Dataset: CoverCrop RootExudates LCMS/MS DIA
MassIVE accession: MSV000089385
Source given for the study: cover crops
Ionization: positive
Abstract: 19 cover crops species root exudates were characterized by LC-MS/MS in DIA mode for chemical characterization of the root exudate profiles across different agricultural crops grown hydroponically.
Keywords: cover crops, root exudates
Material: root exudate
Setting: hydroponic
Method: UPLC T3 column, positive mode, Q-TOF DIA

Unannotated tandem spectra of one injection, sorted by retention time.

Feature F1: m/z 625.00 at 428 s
Ion m/z	I(rel)
240.175	1000
222.128	592
395.150	541
152.069	227
311.147	223
236.145	210
241.179	205
279.094	202
134.060	193
84.960	188
201.047	182
286.253	179
519.312	178
411.162	178

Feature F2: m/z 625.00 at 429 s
Ion m/z	I(rel)
240.175	1000
395.150	684
222.128	298
311.148	275
152.069	252
134.060	214
84.960	209
279.093	209
286.253	198
222.185	193
201.048	184
241.178	177
519.312	165
119.086	164

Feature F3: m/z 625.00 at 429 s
Ion m/z	I(rel)
395.151	1000
240.175	986
152.070	384
311.147	371
134.060	340
296.332	293
286.252	261
201.047	253
84.960	237
279.094	237
222.186	235
119.086	233
519.313	232
222.128	213

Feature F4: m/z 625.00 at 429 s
Ion m/z	I(rel)
395.152	1000
296.332	755
240.175	655
152.070	537
134.061	441
311.148	343
279.094	304
201.047	281
254.191	267
286.254	261
119.086	254
335.220	249
84.960	245
519.314	234

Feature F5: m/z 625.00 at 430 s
Ion m/z	I(rel)
296.332	1000
395.154	698
152.070	465
134.060	397
240.176	331
279.095	265
201.047	255
345.200	250
254.192	247
286.254	240
84.960	230
335.222	229
519.313	223
297.336	217

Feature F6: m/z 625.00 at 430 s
Ion m/z	I(rel)
296.332	1000
134.061	460
152.070	449
395.155	438
339.193	330
345.201	278
254.191	253
411.163	237
519.312	233
279.095	225
201.047	225
84.960	214
286.254	212
297.335	205

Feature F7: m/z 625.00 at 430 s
Ion m/z	I(rel)
296.332	1000
134.060	596
339.193	530
152.070	524
411.164	367
345.201	331
279.094	293
373.199	283
395.159	281
201.047	274
254.190	253
84.960	233
519.312	228
431.261	221

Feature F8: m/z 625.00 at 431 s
Ion m/z	I(rel)
134.060	1000
296.332	955
214.253	892
152.070	843
339.194	636
411.163	476
373.198	377
345.203	353
279.094	338
254.191	313
201.047	312
84.960	293
519.311	291
431.261	282

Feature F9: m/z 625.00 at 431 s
Ion m/z	I(rel)
214.254	1000
134.061	533
152.070	397
296.332	277
339.194	209
105.034	165
279.094	151
201.048	151
215.257	148
358.127	148
373.199	144
411.163	134
519.314	133
431.261	127

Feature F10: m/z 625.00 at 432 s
Ion m/z	I(rel)
214.254	1000
134.061	312
152.070	232
105.035	174
358.127	160
215.257	151
296.332	97
311.147	80
373.199	79
331.154	78
201.047	76
519.313	74
279.095	72
431.260	71

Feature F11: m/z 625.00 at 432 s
Ion m/z	I(rel)
214.253	1000
134.061	238
105.034	224
152.070	209
358.126	201
215.257	162
331.153	100
240.066	74
286.253	74
279.095	71
311.148	68
201.047	67
519.311	66
84.960	66

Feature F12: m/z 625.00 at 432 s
Ion m/z	I(rel)
214.254	1000
105.034	365
358.127	349
134.060	269
152.070	263
215.257	151
331.152	145
240.066	115
286.253	90
91.055	89
279.095	84
84.960	83
519.312	83
201.047	82

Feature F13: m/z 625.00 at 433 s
Ion m/z	I(rel)
214.254	1000
152.070	730
134.061	728
105.034	632
358.127	580
331.152	208
240.067	183
215.257	154
254.191	153
128.062	151
279.095	149
201.048	140
77.039	139
91.055	138

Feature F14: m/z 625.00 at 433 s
Ion m/z	I(rel)
152.071	1000
134.060	996
214.254	324
358.126	294
105.034	291
620.394	126
513.268	113
153.072	111
487.340	111
254.190	98
469.330	96
331.153	93
201.047	88
279.094	87

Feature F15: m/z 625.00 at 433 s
Ion m/z	I(rel)
152.071	1000
134.060	982
620.394	146
487.341	106
153.074	100
469.331	97
358.126	91
135.065	91
558.769	82
513.269	80
105.034	80
214.254	72
254.191	67
559.273	64

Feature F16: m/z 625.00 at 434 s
Ion m/z	I(rel)
152.071	1000
134.061	969
620.395	156
487.342	124
469.331	106
153.074	99
135.064	86
558.770	83
621.398	64
559.273	57
254.191	56
590.208	55
513.269	51
116.050	49

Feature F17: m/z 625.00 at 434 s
Ion m/z	I(rel)
152.071	1000
134.060	970
620.394	158
487.342	126
469.331	102
153.074	92
558.770	84
135.064	83
254.191	67
621.397	62
590.208	60
559.273	59
116.050	47
513.269	39

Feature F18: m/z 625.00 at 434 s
Ion m/z	I(rel)
152.071	1000
134.060	984
620.394	149
487.341	114
469.330	95
153.074	92
558.770	88
135.064	84
254.191	81
505.334	63
431.260	63
621.398	63
559.272	60
299.183	55

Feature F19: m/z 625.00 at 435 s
Ion m/z	I(rel)
134.060	1000
152.071	986
620.394	144
254.191	140
431.261	127
172.170	125
299.183	120
505.334	117
228.269	117
487.342	113
469.330	101
153.073	97
135.065	90
558.770	89

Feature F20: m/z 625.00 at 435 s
Ion m/z	I(rel)
134.060	1000
152.071	961
228.269	480
172.170	350
254.190	322
431.261	298
505.333	242
299.184	208
519.312	131
222.127	129
236.144	129
251.090	127
357.201	122
620.393	115

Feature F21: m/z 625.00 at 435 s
Ion m/z	I(rel)
228.269	1000
134.060	719
152.070	709
172.170	580
254.191	572
431.262	511
505.334	388
236.144	273
222.128	271
299.184	225
519.313	216
357.202	172
279.094	163
242.285	158

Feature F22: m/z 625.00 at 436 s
Ion m/z	I(rel)
228.269	1000
254.191	581
431.261	571
505.335	454
172.170	423
134.061	421
242.285	414
152.069	393
222.128	345
236.144	338
519.313	219
357.202	189
221.121	172
279.094	166

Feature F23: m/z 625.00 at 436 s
Ion m/z	I(rel)
228.269	1000
431.262	917
242.285	881
254.191	740
505.335	691
236.144	564
222.128	511
134.061	425
152.069	415
172.170	393
519.313	323
221.120	260
341.209	259
357.200	240

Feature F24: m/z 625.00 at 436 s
Ion m/z	I(rel)
431.261	1000
242.285	791
505.334	663
228.269	519
236.144	505
254.191	494
222.127	395
134.060	284
152.068	276
519.312	256
221.121	245
341.209	204
238.159	199
432.265	194

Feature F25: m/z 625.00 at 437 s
Ion m/z	I(rel)
431.262	1000
505.334	615
242.285	466
236.144	317
254.191	287
134.061	263
222.128	260
358.127	236
152.069	235
519.312	235
228.269	230
432.265	201
221.120	163
238.159	156

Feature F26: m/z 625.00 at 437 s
Ion m/z	I(rel)
431.262	1000
505.335	546
134.060	259
358.126	259
152.069	244
242.285	221
236.144	209
432.264	203
298.253	188
519.313	184
254.191	179
222.128	174
201.047	145
279.094	129

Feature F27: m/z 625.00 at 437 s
Ion m/z	I(rel)
431.262	1000
505.335	532
358.126	260
298.253	244
134.060	239
152.069	226
432.265	204
519.313	161
254.191	140
506.338	118
236.144	112
222.127	111
84.960	104
279.094	103

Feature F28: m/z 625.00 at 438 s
Ion m/z	I(rel)
431.262	1000
505.335	548
298.254	245
358.127	214
134.060	203
432.265	201
152.069	181
519.313	134
506.339	122
254.191	107
279.094	102
84.960	98
201.047	95
286.253	91

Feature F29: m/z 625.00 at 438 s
Ion m/z	I(rel)
431.261	1000
505.335	563
432.265	207
298.253	175
134.060	142
506.337	139
358.127	134
152.069	132
519.313	111
254.190	92
84.960	84
286.253	82
411.163	79
222.128	78

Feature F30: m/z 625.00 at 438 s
Ion m/z	I(rel)
431.262	1000
505.335	586
432.266	201
506.338	142
298.253	117
134.060	102
519.313	90
152.068	89
279.094	80
254.191	79
201.047	74
116.107	74
286.253	71
358.126	71

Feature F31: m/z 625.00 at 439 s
Ion m/z	I(rel)
431.262	1000
505.335	655
432.265	223
506.338	160
262.178	109
116.107	88
298.254	85
134.061	84
519.312	82
152.069	75
279.094	71
254.191	69
286.254	66
84.960	64

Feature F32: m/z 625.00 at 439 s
Ion m/z	I(rel)
431.262	1000
505.335	686
432.265	219
262.178	191
506.338	168
116.107	86
519.314	79
134.061	77
84.960	64
152.069	64
279.094	61
254.191	60
201.047	59
286.254	58

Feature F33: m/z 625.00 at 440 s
Ion m/z	I(rel)
431.262	1000
505.335	772
262.178	248
432.265	216
506.338	183
134.060	73
152.069	66
519.313	65
116.107	61
279.094	58
130.159	58
201.048	56
84.960	55
286.253	53

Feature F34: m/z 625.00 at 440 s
Ion m/z	I(rel)
431.262	1000
505.335	879
262.178	286
432.266	221
506.339	208
134.060	87
152.070	83
279.094	67
357.203	64
111.045	63
130.159	62
84.960	59
519.314	58
201.048	56

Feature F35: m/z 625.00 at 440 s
Ion m/z	I(rel)
505.335	1000
431.262	972
506.338	235
262.178	212
432.265	190
134.060	115
152.070	104
357.201	65
279.094	64
201.047	58
111.045	58
84.960	57
475.286	55
298.253	54

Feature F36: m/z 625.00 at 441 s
Ion m/z	I(rel)
505.335	1000
431.262	802
506.339	248
432.265	166
262.178	119
134.060	110
152.070	104
357.203	61
300.268	60
84.960	57
475.288	56
279.094	55
201.047	55
286.253	51

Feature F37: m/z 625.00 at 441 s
Ion m/z	I(rel)
505.335	1000
431.262	621
506.338	250
432.265	135
436.210	105
152.070	103
134.061	103
475.287	57
357.203	55
300.269	54
262.178	54
201.047	47
84.960	47
279.094	47

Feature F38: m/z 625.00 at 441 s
Ion m/z	I(rel)
505.335	1000
431.262	486
436.210	276
506.339	246
432.265	98
134.061	88
152.070	87
357.203	77
437.213	68
475.285	51
201.048	42
84.960	42
279.094	42
507.340	40

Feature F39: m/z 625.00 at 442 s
Ion m/z	I(rel)
505.335	1000
436.210	481
431.261	392
506.338	239
437.213	127
357.204	118
432.265	81
134.060	75
152.070	70
475.285	49
279.094	47
511.158	44
201.047	43
507.342	41

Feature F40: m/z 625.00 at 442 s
Ion m/z	I(rel)
505.335	1000
436.210	610
431.262	301
506.339	246
437.214	156
357.204	141
511.158	88
432.265	62
134.061	57
152.069	52
475.288	46
507.340	42
549.360	41
279.094	37

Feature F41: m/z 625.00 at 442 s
Ion m/z	I(rel)
505.335	1000
436.210	586
506.339	237
431.262	236
437.214	155
357.204	138
511.158	118
432.265	49
152.069	47
300.268	47
549.360	42
134.060	42
507.339	42
475.286	42

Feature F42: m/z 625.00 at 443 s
Ion m/z	I(rel)
505.335	1000
436.210	436
506.339	244
431.262	177
511.158	117
357.204	106
437.214	106
300.269	48
549.360	47
134.060	43
475.287	42
507.340	41
152.068	39
279.094	39

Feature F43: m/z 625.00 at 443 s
Ion m/z	I(rel)
505.335	1000
506.338	245
436.210	237
431.262	139
511.158	95
357.203	67
437.214	65
222.128	59
549.360	52
507.341	44
134.060	41
335.221	40
475.286	39
279.095	39

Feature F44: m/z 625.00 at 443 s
Ion m/z	I(rel)
505.335	1000
506.338	238
436.210	127
222.128	120
431.261	109
335.221	70
511.157	58
549.360	56
134.061	50
152.069	48
507.341	48
475.287	43
357.203	40
279.094	37

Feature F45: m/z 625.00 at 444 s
Ion m/z	I(rel)
505.335	1000
506.339	238
222.128	231
335.222	110
431.262	90
134.060	65
549.361	64
152.069	56
436.210	52
223.132	52
475.287	46
207.105	42
279.094	42
507.341	41

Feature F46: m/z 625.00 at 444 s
Ion m/z	I(rel)
505.335	1000
222.128	372
506.338	249
335.221	139
431.261	82
223.131	76
134.060	75
207.104	73
549.360	71
152.069	69
475.285	49
388.212	45
201.047	44
279.094	43

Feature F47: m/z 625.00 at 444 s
Ion m/z	I(rel)
505.335	1000
222.128	543
506.338	239
335.221	131
207.104	106
223.131	105
134.061	91
549.360	77
431.261	71
152.069	69
511.158	65
388.211	51
475.285	48
201.047	46

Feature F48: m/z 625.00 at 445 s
Ion m/z	I(rel)
505.335	1000
222.128	692
506.338	238
207.105	127
223.131	126
511.158	120
335.221	105
549.360	89
134.060	86
152.069	76
431.261	67
228.085	62
201.047	56
279.094	53

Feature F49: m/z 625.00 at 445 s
Ion m/z	I(rel)
505.335	1000
222.128	773
506.338	229
511.158	185
223.131	138
207.104	136
549.361	107
134.060	84
335.222	81
228.085	80
152.070	72
431.261	67
279.094	55
201.047	53

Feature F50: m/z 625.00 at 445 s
Ion m/z	I(rel)
505.335	1000
222.128	758
506.338	240
511.158	227
207.105	138
549.360	125
223.132	124
134.060	84
228.085	83
300.269	83
152.068	70
339.194	67
431.261	65
84.960	65

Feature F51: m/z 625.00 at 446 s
Ion m/z	I(rel)
505.335	1000
222.128	644
511.158	238
506.338	231
549.361	141
207.105	125
223.132	116
300.269	100
339.194	99
134.061	98
208.112	79
279.095	79
228.086	76
201.047	76

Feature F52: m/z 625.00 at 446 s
Ion m/z	I(rel)
505.335	1000
222.128	469
506.338	233
511.158	198
549.360	163
208.112	139
134.061	107
429.190	106
300.269	106
339.193	95
279.094	93
152.068	90
207.104	90
317.136	88

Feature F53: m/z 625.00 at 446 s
Ion m/z	I(rel)
505.335	1000
222.128	353
208.112	257
506.338	238
549.360	190
429.189	173
511.157	152
317.136	138
134.060	125
84.960	109
201.047	108
252.175	105
152.068	102
279.094	97

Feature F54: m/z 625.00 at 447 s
Ion m/z	I(rel)
505.335	1000
208.113	452
222.128	290
429.189	259
506.339	239
549.360	231
252.175	209
134.061	163
317.136	146
328.191	129
193.090	125
209.117	125
152.069	124
279.094	123

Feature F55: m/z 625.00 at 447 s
Ion m/z	I(rel)
505.335	1000
208.113	731
252.175	410
222.128	310
429.189	282
549.360	255
506.338	228
134.061	207
209.117	185
193.089	179
152.067	170
201.047	154
279.094	144
328.192	141

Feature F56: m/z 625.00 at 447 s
Ion m/z	I(rel)
208.113	1000
505.335	952
252.175	747
222.128	469
549.362	287
134.061	251
429.189	250
209.117	240
193.089	229
506.338	226
152.068	223
253.182	219
358.126	218
207.104	187

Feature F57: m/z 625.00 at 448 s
Ion m/z	I(rel)
208.113	1000
252.175	871
505.335	733
222.128	602
358.126	515
209.117	248
152.067	246
253.182	237
134.061	234
549.361	227
193.090	224
207.104	222
506.339	175
105.034	170

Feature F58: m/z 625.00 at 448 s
Ion m/z	I(rel)
358.126	1000
252.175	818
208.112	810
222.128	724
505.335	591
105.034	312
134.061	257
207.105	250
152.067	239
297.111	219
253.181	205
549.361	196
209.117	190
359.130	189

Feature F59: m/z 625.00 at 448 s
Ion m/z	I(rel)
358.126	1000
222.128	483
252.175	394
208.112	364
505.334	309
105.034	287
297.110	215
359.130	181
134.060	158
207.105	153
152.066	145
183.117	132
165.071	108
128.062	106

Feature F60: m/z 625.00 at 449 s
Ion m/z	I(rel)
358.127	1000
222.128	347
105.034	311
252.176	218
297.110	210
505.335	194
208.112	182
359.130	182
183.117	129
152.065	121
134.061	116
207.105	114
128.062	100
91.054	95

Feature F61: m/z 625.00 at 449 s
Ion m/z	I(rel)
358.126	1000
105.034	311
297.110	226
222.128	204
359.130	179
505.335	136
183.117	125
134.060	111
152.065	107
503.318	107
128.062	101
252.175	93
155.085	85
91.055	85

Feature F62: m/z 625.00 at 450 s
Ion m/z	I(rel)
358.126	1000
105.034	280
297.110	222
359.130	181
222.128	149
134.060	124
152.066	121
503.317	121
505.333	119
183.117	116
128.062	92
228.084	91
429.246	90
252.175	84

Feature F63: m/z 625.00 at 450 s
Ion m/z	I(rel)
358.127	1000
105.034	279
297.110	211
134.060	182
228.085	178
359.130	177
503.319	157
152.068	156
505.335	136
429.247	118
252.175	116
183.117	115
222.128	110
128.062	99

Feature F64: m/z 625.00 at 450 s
Ion m/z	I(rel)
358.127	1000
134.060	379
228.085	350
152.069	295
503.319	264
105.034	238
297.110	219
252.175	207
505.334	192
429.246	183
359.130	175
622.411	146
115.054	129
183.117	107

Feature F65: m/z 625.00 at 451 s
Ion m/z	I(rel)
134.061	1000
358.126	978
152.070	827
228.085	644
622.410	563
503.319	512
505.334	351
252.175	348
429.246	316
115.055	237
623.414	226
105.034	220
297.110	208
201.048	187

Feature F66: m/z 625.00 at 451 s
Ion m/z	I(rel)
134.060	1000
152.071	826
622.411	637
503.319	468
228.085	443
358.127	324
505.334	296
252.175	259
623.414	252
429.247	229
115.055	204
201.047	156
279.094	134
355.188	125

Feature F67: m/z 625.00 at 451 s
Ion m/z	I(rel)
134.061	1000
152.071	784
622.411	591
503.320	481
228.085	358
505.334	281
623.414	243
429.246	210
252.175	188
115.055	165
84.960	128
279.094	126
355.188	125
429.189	123

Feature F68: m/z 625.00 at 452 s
Ion m/z	I(rel)
134.060	1000
152.070	776
503.319	577
622.410	517
505.333	329
228.085	241
429.188	231
429.246	220
623.413	205
252.175	164
355.189	148
201.047	146
279.094	146
115.055	141

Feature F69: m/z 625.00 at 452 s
Ion m/z	I(rel)
134.060	1000
152.070	665
503.319	637
505.333	365
622.409	313
429.188	279
429.245	213
279.095	172
504.322	162
84.960	156
201.047	154
228.085	153
252.175	138
357.167	131

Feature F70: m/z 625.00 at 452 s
Ion m/z	I(rel)
134.060	1000
503.319	691
152.070	625
505.334	379
429.189	241
279.094	201
429.247	191
201.047	175
84.960	172
622.411	162
504.322	161
485.288	132
252.175	125
387.179	125

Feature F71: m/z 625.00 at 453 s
Ion m/z	I(rel)
134.061	1000
503.319	769
152.070	584
505.333	431
485.288	245
279.094	209
201.047	201
429.189	186
84.960	181
504.322	177
429.245	168
358.126	144
387.180	139
461.301	121

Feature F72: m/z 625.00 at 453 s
Ion m/z	I(rel)
134.061	1000
503.319	708
152.070	524
505.335	416
485.290	397
358.127	251
279.094	204
201.048	192
84.960	189
155.086	173
504.323	173
615.350	135
300.270	123
119.086	122

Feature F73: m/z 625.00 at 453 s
Ion m/z	I(rel)
134.060	1000
503.319	649
152.070	543
485.289	446
358.127	379
505.334	340
155.086	237
615.350	202
84.960	180
279.094	179
201.047	163
504.321	142
486.291	124
317.136	117

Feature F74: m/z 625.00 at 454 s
Ion m/z	I(rel)
134.060	1000
152.070	615
503.319	485
358.126	438
615.349	347
485.288	338
505.333	271
155.085	225
297.111	139
84.960	132
153.071	132
279.094	127
201.048	123
616.352	121

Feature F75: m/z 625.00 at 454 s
Ion m/z	I(rel)
134.060	1000
152.070	712
615.351	444
358.127	340
503.319	336
485.289	203
155.085	177
505.333	173
616.353	139
279.095	125
201.047	119
153.071	110
84.960	95
297.111	94

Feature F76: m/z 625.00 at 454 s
Ion m/z	I(rel)
134.061	1000
152.071	825
615.351	412
503.319	233
358.127	214
616.354	146
505.334	113
155.086	110
153.073	109
620.394	102
485.290	94
135.064	80
201.047	74
279.094	73

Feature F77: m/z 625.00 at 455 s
Ion m/z	I(rel)
134.060	1000
152.071	809
615.350	294
503.318	160
358.126	114
620.393	107
616.354	104
153.072	96
135.064	85
236.144	78
505.333	70
469.331	68
116.051	66
155.085	62

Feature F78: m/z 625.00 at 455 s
Ion m/z	I(rel)
134.060	1000
152.071	728
615.350	184
503.319	128
236.144	95
620.394	93
135.064	90
153.073	78
616.353	61
469.331	60
358.126	59
252.175	58
116.050	57
119.085	56

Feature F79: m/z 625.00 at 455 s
Ion m/z	I(rel)
134.061	1000
152.071	625
236.144	123
503.319	106
615.350	98
135.064	86
620.394	72
153.074	66
119.086	62
601.373	62
252.175	60
353.173	59
116.051	58
469.329	58

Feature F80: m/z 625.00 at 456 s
Ion m/z	I(rel)
134.060	1000
152.071	518
236.144	137
353.172	111
601.372	91
503.318	90
135.064	87
119.086	73
116.050	63
486.174	61
619.384	61
252.176	55
153.073	54
341.209	51

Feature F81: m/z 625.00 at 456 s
Ion m/z	I(rel)
134.060	1000
152.071	440
353.173	204
236.144	123
601.373	98
135.065	86
503.318	83
341.209	77
119.086	73
469.298	70
619.384	68
486.173	67
116.051	59
91.054	48

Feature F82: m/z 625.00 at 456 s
Ion m/z	I(rel)
134.060	1000
152.071	432
353.173	365
236.144	135
341.209	109
486.174	97
601.373	94
135.065	89
503.318	84
119.086	80
409.181	77
354.176	71
256.206	71
116.050	63

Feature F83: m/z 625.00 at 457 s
Ion m/z	I(rel)
134.060	1000
353.173	522
152.071	428
486.174	145
341.209	138
409.181	137
236.144	123
354.177	104
256.206	101
503.318	97
119.086	90
312.269	85
601.372	81
135.064	81

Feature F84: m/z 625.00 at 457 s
Ion m/z	I(rel)
134.060	1000
353.173	745
152.070	452
409.180	239
486.174	221
256.206	154
354.177	153
312.270	152
341.210	144
503.319	143
373.200	133
236.143	128
279.094	126
201.047	115

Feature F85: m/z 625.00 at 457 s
Ion m/z	I(rel)
134.060	1000
353.173	916
152.070	512
409.179	413
486.174	332
397.184	262
373.198	239
475.286	235
201.048	230
279.094	226
256.206	219
84.960	217
503.318	216
254.191	214

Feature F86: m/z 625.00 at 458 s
Ion m/z	I(rel)
134.060	1000
353.173	924
152.070	666
397.184	610
409.179	538
475.288	536
254.191	516
486.174	472
84.960	425
351.207	404
373.199	377
279.094	373
201.047	370
256.207	341

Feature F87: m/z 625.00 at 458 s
Ion m/z	I(rel)
254.190	1000
397.184	862
475.287	833
134.060	757
152.069	664
279.094	591
201.047	570
351.205	554
353.172	551
84.960	528
486.174	509
409.180	471
373.199	470
401.214	419

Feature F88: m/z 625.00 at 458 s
Ion m/z	I(rel)
254.191	1000
475.288	721
397.184	658
279.094	497
134.061	483
152.070	473
611.304	461
351.206	459
201.048	450
84.960	446
266.191	435
486.175	382
401.217	367
373.200	364

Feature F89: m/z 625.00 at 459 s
Ion m/z	I(rel)
475.287	1000
254.191	934
397.185	597
266.191	589
611.304	559
357.204	542
84.960	445
201.047	445
401.215	438
279.094	428
152.069	414
134.061	382
373.199	377
351.206	357

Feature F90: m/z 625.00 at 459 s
Ion m/z	I(rel)
475.288	1000
254.191	847
357.204	830
266.191	732
401.215	507
279.095	477
397.185	473
84.960	459
611.305	436
201.047	432
373.199	397
134.060	362
152.069	341
509.143	277

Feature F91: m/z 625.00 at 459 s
Ion m/z	I(rel)
357.204	1000
475.288	875
266.191	656
254.191	504
401.216	425
397.185	379
279.094	343
84.960	336
201.048	316
222.128	313
373.199	304
268.205	251
152.069	248
425.179	247
